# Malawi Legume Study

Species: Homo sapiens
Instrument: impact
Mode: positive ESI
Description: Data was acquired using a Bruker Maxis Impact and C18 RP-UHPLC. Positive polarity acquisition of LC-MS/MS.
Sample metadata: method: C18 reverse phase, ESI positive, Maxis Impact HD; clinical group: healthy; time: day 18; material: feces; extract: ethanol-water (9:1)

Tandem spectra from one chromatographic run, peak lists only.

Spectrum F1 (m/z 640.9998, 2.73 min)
mass/charge|abundance [%]
168.064|56.1
177.103|61.0
180.108|48.8
183.064|78.0
244.040|48.8
263.135|82.9
323.153|75.6
337.098|78.0
344.856|48.8
367.036|51.2
379.950|53.7
384.116|56.1
388.048|58.5
391.196|73.2
391.889|70.8
411.092|65.9
411.843|58.5
412.429|48.8
421.083|58.5
443.098|58.5
448.261|56.1
448.722|73.2
469.546|75.6
477.205|58.5
480.492|92.7
481.193|68.3
498.030|63.4
517.107|63.4
520.796|90.2
527.892|56.1
534.090|51.2
557.284|65.9
566.088|68.3
568.867|63.4
597.226|48.8
602.020|100.0

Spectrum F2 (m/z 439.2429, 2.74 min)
mass/charge|abundance [%]
100.113|8.4
129.134|7.2
147.044|100.0
148.045|9.0
162.920|7.8
203.119|6.9
204.103|59.3
205.090|13.8
206.115|10.5
206.135|6.9
208.116|10.5
223.019|6.9
223.056|7.8
237.086|8.4
243.095|6.9
273.055|8.1
274.191|11.7
275.176|19.2
292.204|81.5
293.209|13.5
293.701|8.1
294.220|19.8
297.121|10.8
308.111|6.9
327.103|8.1
337.204|10.5
339.025|8.1
368.870|6.9
369.179|7.8
371.014|8.4
379.982|6.9
418.038|7.5
422.148|8.7
423.153|7.8
423.193|7.8
427.206|7.8

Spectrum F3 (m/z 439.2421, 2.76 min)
mass/charge|abundance [%]
91.056|9.9
110.072|9.1
114.974|12.3
115.072|9.9
119.044|14.7
123.056|9.1
139.058|10.3
146.164|27.8
147.046|100.0
167.044|11.5
179.019|9.1
201.057|37.3
204.101|59.9
206.114|12.7
212.944|9.1
221.135|14.3
234.001|9.9
242.969|14.7
256.060|18.7
257.040|10.7
274.198|15.9
275.175|22.2
276.190|21.4
292.203|96.4
293.203|22.2
295.232|11.5
296.112|11.9
314.848|9.5
320.352|13.1
326.209|12.3
339.996|11.1
355.913|9.5
394.469|13.5
419.338|9.9
437.212|11.5
439.244|22.6

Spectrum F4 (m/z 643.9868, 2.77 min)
mass/charge|abundance [%]
126.057|66.7
169.992|61.9
195.066|54.8
205.039|52.4
212.056|100.0
217.117|66.7
230.889|52.4
246.940|50.0
255.163|71.4
266.186|50.0
271.109|64.3
274.095|57.1
291.064|59.5
296.158|76.2
298.898|80.9
302.123|64.3
303.900|57.1
309.123|64.3
315.137|50.0
383.003|69.0
390.247|76.2
442.543|57.1
457.221|57.1
462.959|64.3
531.423|59.5
535.926|57.1
552.147|52.4
553.699|69.0
575.894|52.4
589.304|54.8
625.573|64.3
629.136|57.1
641.008|92.8
641.110|76.2
641.222|57.1
642.365|85.7

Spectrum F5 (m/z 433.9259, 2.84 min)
mass/charge|abundance [%]
110.069|8.6
119.048|20.8
119.085|10.1
138.963|9.2
147.044|100.0
152.043|10.7
156.076|7.5
158.057|7.2
165.062|13.8
175.037|7.2
175.090|10.4
188.095|8.6
203.110|7.2
204.104|69.4
209.044|8.9
212.920|7.8
221.116|6.9
275.181|19.3
292.202|35.2
292.903|7.8
298.169|7.5
298.998|6.6
308.093|7.8
313.115|8.4
321.193|8.6
328.751|11.2
339.993|7.8
340.178|12.7
350.993|7.5
370.682|11.8
380.652|6.9
421.214|9.2
431.221|18.2
431.258|8.1
432.226|8.1
432.260|8.4

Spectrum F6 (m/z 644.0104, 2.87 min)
mass/charge|abundance [%]
83.018|8.1
86.096|7.8
129.105|7.5
137.927|7.2
186.966|7.8
199.100|9.7
204.979|7.5
242.908|7.5
261.037|13.1
269.084|10.0
281.169|7.5
286.940|8.8
329.165|10.3
339.225|7.5
348.018|11.6
365.902|9.7
388.031|10.3
397.278|6.9
399.909|10.3
414.011|9.1
419.000|8.8
432.999|10.6
481.011|7.8
483.091|6.9
491.245|6.9
496.693|9.1
501.085|7.5
547.001|9.1
550.808|7.2
562.078|8.1
574.000|10.0
600.021|7.8
601.991|8.1
610.294|10.3
641.389|8.1
644.010|100.0

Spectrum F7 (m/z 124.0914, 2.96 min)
mass/charge|abundance [%]
83.048|71.9
83.063|96.9
84.958|100.0
91.953|59.4

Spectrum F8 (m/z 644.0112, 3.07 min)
mass/charge|abundance [%]
116.069|7.6
125.990|6.6
126.050|7.6
146.120|6.9
151.031|8.2
159.111|8.8
202.993|6.3
290.863|6.3
307.105|9.4
308.906|9.4
324.044|7.3
328.136|9.7
337.047|9.4
361.094|6.6
373.972|7.6
380.095|12.4
382.961|6.6
409.969|8.5
427.467|12.1
450.122|14.2
466.129|13.9
482.130|6.9
501.018|8.8
520.072|12.4
544.073|8.2
565.369|8.8
569.073|10.0
584.781|9.7
598.189|8.8
605.214|12.1
625.277|6.6
628.966|8.5
640.957|6.6
641.137|10.0
641.357|6.9
644.010|100.0

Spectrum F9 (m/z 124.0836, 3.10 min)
mass/charge|abundance [%]
102.967|7.1
117.952|11.2
122.018|6.5
124.087|100.0

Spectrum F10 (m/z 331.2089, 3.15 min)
mass/charge|abundance [%]
80.024|7.4
84.077|7.4
86.098|7.4
97.030|4.8
144.993|4.8
146.123|8.9
149.059|45.8
150.064|11.9
155.105|4.8
159.001|7.1
159.102|10.4
162.092|9.8
163.008|6.5
187.086|4.8
201.004|8.3
218.039|6.2
218.102|7.4
233.939|6.2
233.994|6.0
235.081|7.4
241.100|7.4
250.946|7.1
258.837|7.4
268.999|6.2
281.006|7.4
301.116|5.7
307.016|10.1
328.869|10.4
328.960|4.8
329.192|18.2
331.210|100.0

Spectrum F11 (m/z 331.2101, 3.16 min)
mass/charge|abundance [%]
75.025|1.9
84.080|1.7
119.047|3.3
125.032|2.5
149.035|3.4
149.059|16.0
150.061|2.7
161.135|1.5
188.071|2.2
197.070|1.8
205.120|1.8
226.066|1.8
243.922|2.5
263.079|2.8
268.883|2.8
275.149|2.0
282.686|2.2
287.024|3.4
287.091|1.7
293.151|1.9
295.992|1.6
301.120|1.8
302.122|1.7
303.107|2.2
310.948|1.5
312.025|2.8
316.164|2.6
317.169|2.0
329.193|9.5
329.255|2.4
331.209|100.0

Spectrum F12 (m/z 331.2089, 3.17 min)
mass/charge|abundance [%]
97.060|1.4
102.970|1.6
105.018|1.9
105.032|1.6
112.085|1.5
119.085|2.1
129.101|1.7
149.061|12.8
154.943|1.6
162.973|1.1
179.067|1.4
207.130|2.3
210.088|1.1
224.136|3.1
231.061|1.8
237.991|1.4
240.914|2.1
241.096|1.3
243.211|1.9
244.934|1.2
246.990|1.5
273.150|1.6
299.170|2.3
309.059|2.1
316.204|1.4
328.944|1.3
329.052|1.7
329.196|8.8
331.209|100.0

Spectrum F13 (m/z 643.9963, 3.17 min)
mass/charge|abundance [%]
129.099|54.1
148.043|97.9
164.032|79.2
175.087|56.2
183.095|52.0
190.051|50.0
191.018|100.0
229.141|45.8
230.167|54.1
243.143|54.1
271.203|52.0
279.126|47.9
283.244|64.6
326.372|66.7
327.195|47.9
337.102|85.4
346.894|47.9
351.963|45.8
364.090|58.3
369.962|66.7
391.955|50.0
400.853|50.0
400.899|47.9
404.842|52.0
423.976|58.3
432.132|52.0
443.233|45.8
457.987|54.1
498.009|45.8
513.534|64.6
517.997|45.8
521.151|85.4
524.508|47.9
540.904|64.6
561.092|58.3
592.563|66.7

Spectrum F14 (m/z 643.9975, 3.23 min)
mass/charge|abundance [%]
130.064|80.0
172.019|55.0
180.106|50.0
185.097|62.5
185.169|70.0
209.090|52.5
210.021|55.0
227.034|60.0
229.115|75.0
292.927|50.0
294.915|77.5
299.110|72.5
301.157|77.5
315.949|60.0
324.689|52.5
366.922|57.5
370.888|52.5
385.104|87.5
398.066|100.0
403.806|70.0
411.299|67.5
451.123|55.0
454.107|57.5
459.330|52.5
493.141|50.0
497.338|50.0
506.805|57.5
514.887|55.0
516.744|52.5
535.155|67.5
539.849|50.0
554.827|92.5
556.017|60.0
614.232|72.5
623.356|62.5
641.014|85.0

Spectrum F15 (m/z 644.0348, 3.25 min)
mass/charge|abundance [%]
122.018|56.0
123.998|62.0
155.090|44.0
175.043|74.0
180.102|42.0
183.080|42.0
195.123|50.0
209.078|74.0
244.100|50.0
318.912|44.0
328.151|54.0
330.208|52.0
337.148|68.0
366.975|48.0
391.240|58.0
399.240|50.0
402.701|68.0
411.918|44.0
431.209|56.0
437.489|56.0
441.130|50.0
448.032|56.0
455.215|50.0
488.515|44.0
490.859|46.0
504.890|54.0
509.991|66.0
521.426|56.0
550.029|70.0
554.586|46.0
582.771|58.0
601.082|48.0
623.073|56.0
640.996|100.0
641.502|48.0
642.201|58.0

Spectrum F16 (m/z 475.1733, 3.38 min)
mass/charge|abundance [%]
98.060|7.8
101.074|11.6
119.068|7.5
140.068|10.2
151.039|11.3
169.081|7.8
198.117|16.7
198.159|8.2
213.971|11.9
226.102|9.2
230.116|9.2
242.862|9.6
243.958|12.3
272.101|10.6
284.122|16.4
299.139|100.0
300.077|8.5
300.142|15.4
308.121|11.3
370.021|8.5
378.954|7.5
382.701|7.5
385.036|7.8
387.066|8.5
396.081|11.6
397.306|8.5
399.275|10.2
413.722|8.5
418.475|8.5
436.160|10.6
452.949|11.6
456.276|7.8
459.115|10.9
462.021|11.9
468.187|10.6
472.107|8.2

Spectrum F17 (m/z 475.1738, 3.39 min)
mass/charge|abundance [%]
117.980|4.5
136.994|6.8
166.089|4.3
174.997|4.5
177.096|4.7
197.083|5.2
211.122|5.2
212.136|11.8
219.012|4.1
224.964|4.1
225.106|10.1
226.101|4.1
226.956|5.2
227.109|6.6
234.146|4.5
247.066|4.8
255.101|4.1
257.123|9.7
279.793|7.0
295.153|4.7
299.138|100.0
300.109|5.8
300.142|12.8
307.224|5.2
320.219|4.5
334.158|5.0
335.813|5.4
341.945|5.2
353.169|5.8
359.965|6.6
386.168|4.5
449.022|4.8
467.248|4.5
472.256|6.2
473.166|6.2
475.169|57.0

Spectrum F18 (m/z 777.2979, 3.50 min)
mass/charge|abundance [%]
80.947|6.3
104.052|8.1
140.907|7.6
170.098|6.1
177.020|7.8
210.890|6.1
298.996|6.6
324.040|7.8
340.916|5.3
345.870|7.3
362.907|6.1
384.995|8.1
394.976|7.8
422.997|6.8
455.358|5.6
462.245|7.1
463.116|6.1
463.185|100.0
464.183|25.1
465.193|10.4
472.249|5.6
474.088|9.6
536.515|5.8
543.000|6.1
595.076|5.6
602.299|7.3
609.192|7.1
609.259|7.6
618.722|5.8
622.030|7.6
668.760|8.1
680.400|7.1
682.261|6.8
696.703|5.6
721.290|5.6
775.008|8.6

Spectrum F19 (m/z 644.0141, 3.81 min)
mass/charge|abundance [%]
126.057|7.8
132.060|7.5
182.112|7.3
185.065|5.9
193.048|6.7
209.050|6.7
227.901|7.8
294.161|8.7
303.129|7.0
311.080|6.4
345.010|5.9
357.085|8.4
360.859|7.0
383.104|13.1
393.202|6.4
397.312|9.5
423.900|9.8
430.136|6.4
440.976|6.4
447.281|7.0
479.753|5.9
488.045|10.9
506.839|7.8
520.319|8.9
525.483|5.9
529.120|6.4
535.082|5.9
544.030|10.1
569.143|6.4
575.096|10.6
576.859|6.1
584.048|8.7
596.118|6.4
621.092|7.3
642.113|14.0
644.008|100.0

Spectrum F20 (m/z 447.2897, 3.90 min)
mass/charge|abundance [%]
85.027|8.8
129.103|5.7
131.086|8.2
142.977|8.8
149.136|6.9
151.124|7.6
176.037|6.9
177.024|6.6
179.017|8.8
211.999|6.3
223.048|6.9
240.187|5.7
271.104|4.8
291.049|6.9
291.183|7.3
292.097|4.8
294.990|5.7
303.175|6.6
331.864|4.8
344.995|10.0
350.178|4.8
350.970|6.3
351.074|6.3
351.196|5.1
358.856|7.6
360.044|6.6
369.078|6.3
392.294|5.1
393.016|6.0
403.018|11.2
403.108|5.4
410.896|5.7
415.286|6.0
421.712|12.1
428.217|7.3
447.295|100.0

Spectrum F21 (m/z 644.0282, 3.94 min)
mass/charge|abundance [%]
84.079|84.2
110.072|63.1
150.980|97.4
169.975|76.3
175.153|68.4
197.021|57.9
211.148|55.2
264.070|81.6
323.036|76.3
343.273|63.1
356.980|81.6
376.068|84.2
377.883|57.9
383.061|60.5
397.181|57.9
402.285|63.1
413.031|100.0
431.265|57.9
442.789|60.5
482.651|71.0
486.820|78.9
507.983|78.9
514.066|73.7
522.246|68.4
538.268|89.5
540.863|63.1
554.168|71.0
557.037|81.6
591.352|100.0
595.216|63.1
600.962|60.5
602.977|57.9
608.261|84.2
610.273|57.9
622.038|60.5
626.274|60.5

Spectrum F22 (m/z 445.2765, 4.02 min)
mass/charge|abundance [%]
99.046|6.7
129.101|6.7
140.062|6.7
140.884|10.8
162.076|8.1
175.018|7.7
197.077|7.7
210.891|9.1
229.926|11.8
241.097|8.8
248.990|9.8
279.320|10.4
296.122|13.1
297.889|9.8
301.875|7.1
309.920|8.4
328.234|9.1
333.961|9.1
343.186|9.4
348.868|8.8
362.891|7.7
381.077|9.4
388.963|8.1
405.028|5.7
425.308|8.4
437.009|5.7
441.237|11.1
443.202|9.8
443.287|5.4
445.282|100.0

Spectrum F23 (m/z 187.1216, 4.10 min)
mass/charge|abundance [%]
84.961|4.2
97.968|3.8
102.973|4.2
119.976|5.7
123.113|4.3
126.062|3.4
144.057|4.3
158.928|4.7
160.025|5.5
161.072|3.0
163.115|10.6
163.939|12.1
174.000|5.1
177.016|4.2
181.956|6.8
187.122|100.0

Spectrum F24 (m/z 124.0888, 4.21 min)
mass/charge|abundance [%]
83.061|3.5
86.096|7.7
99.946|4.9
124.088|100.0

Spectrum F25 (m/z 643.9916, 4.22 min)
mass/charge|abundance [%]
89.056|51.2
119.055|100.0
175.116|63.4
183.144|48.8
211.121|58.5
224.102|51.2
231.128|82.9
252.986|51.2
256.089|53.7
263.022|82.9
263.123|58.5
266.011|51.2
269.195|48.8
286.120|53.7
306.097|48.8
306.251|61.0
309.964|61.0
329.656|68.3
359.099|68.3
381.319|65.8
415.925|70.7
422.263|53.7
434.989|56.1
456.971|73.1
483.234|51.2
488.661|58.5
489.043|61.0
503.563|97.5
512.999|51.2
525.036|56.1
541.166|51.2
554.235|58.5
559.563|75.6
561.217|51.2
601.015|58.5
627.317|51.2

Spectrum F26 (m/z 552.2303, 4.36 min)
mass/charge|abundance [%]
133.102|7.8
175.150|11.9
231.067|8.2
232.962|9.9
258.235|10.9
287.138|10.9
305.168|7.8
316.105|9.2
319.149|7.8
338.275|14.3
352.078|8.9
367.129|15.0
377.990|9.2
379.206|10.9
395.219|25.6
395.944|9.2
413.236|36.9
414.230|25.2
417.307|9.2
429.122|14.7
431.195|11.3
431.249|41.3
438.822|8.5
449.258|19.8
451.205|8.5
455.545|11.9
474.355|8.5
487.032|10.2
493.188|44.4
494.198|13.0
511.199|43.7
512.203|9.6
529.215|100.0
530.210|50.8
531.032|13.3
531.197|18.1

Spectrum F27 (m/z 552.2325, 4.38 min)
mass/charge|abundance [%]
149.118|7.4
164.928|5.6
233.124|5.4
249.167|5.2
263.091|6.4
281.109|6.0
297.144|5.6
312.923|7.0
324.150|5.6
358.907|5.4
395.155|6.0
395.222|32.4
396.224|6.8
401.034|6.6
403.306|6.4
410.893|5.6
413.236|39.0
414.217|8.7
414.241|7.8
421.162|5.6
431.248|39.2
431.431|6.0
433.251|8.5
449.266|18.1
460.977|5.6
493.194|41.2
494.191|6.4
497.336|6.0
509.165|6.0
511.202|34.0
512.205|8.5
529.216|100.0
530.165|8.0
530.210|14.6
531.217|10.3
534.210|5.8

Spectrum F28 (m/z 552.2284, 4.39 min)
mass/charge|abundance [%]
81.069|6.3
119.089|9.4
136.010|7.3
145.109|5.9
150.130|6.1
161.138|6.1
188.005|7.1
188.147|5.6
251.096|6.3
254.245|6.1
289.933|7.9
291.006|6.9
344.942|5.6
350.850|9.6
377.213|5.6
395.223|28.7
396.220|8.4
396.246|7.9
413.189|5.9
413.238|61.3
414.238|9.2
431.245|12.3
493.195|25.5
494.200|11.5
495.235|8.8
511.205|37.2
512.211|11.3
516.361|6.9
529.213|100.0
529.272|5.9
530.216|43.5
531.222|9.0
535.219|6.9
545.909|7.5
547.239|10.3
552.224|6.1

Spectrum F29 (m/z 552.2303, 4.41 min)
mass/charge|abundance [%]
144.060|4.9
152.060|4.0
163.158|4.4
172.941|6.5
188.937|4.4
190.958|4.0
215.186|4.4
223.065|4.2
226.107|5.5
280.993|4.9
337.080|4.1
355.159|4.2
395.233|11.1
396.227|7.1
413.239|27.7
414.244|7.0
415.114|4.5
431.248|25.9
432.251|4.5
440.001|4.6
449.258|4.2
462.774|4.8
493.149|5.6
493.199|17.5
494.202|11.5
500.372|5.0
511.201|29.1
512.204|8.1
513.207|5.2
529.213|100.0
530.157|5.2
530.215|26.7
531.227|19.2
547.097|4.1
547.226|8.6
550.404|4.6

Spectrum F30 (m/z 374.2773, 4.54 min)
mass/charge|abundance [%]
119.085|2.7
131.085|2.5
133.100|2.9
145.100|4.1
147.118|2.9
157.101|3.7
159.117|6.6
161.131|2.1
171.118|2.8
173.133|3.2
183.118|2.4
185.134|3.4
197.134|2.3
199.150|6.1
211.148|3.7
213.163|6.3
227.144|3.7
227.180|3.4
239.180|11.5
240.183|2.6
245.155|10.1
247.169|2.6
254.206|5.3
255.210|4.3
273.184|4.0
319.242|2.0
337.251|5.9
355.264|100.0
356.267|28.6
357.277|2.4
374.280|7.5
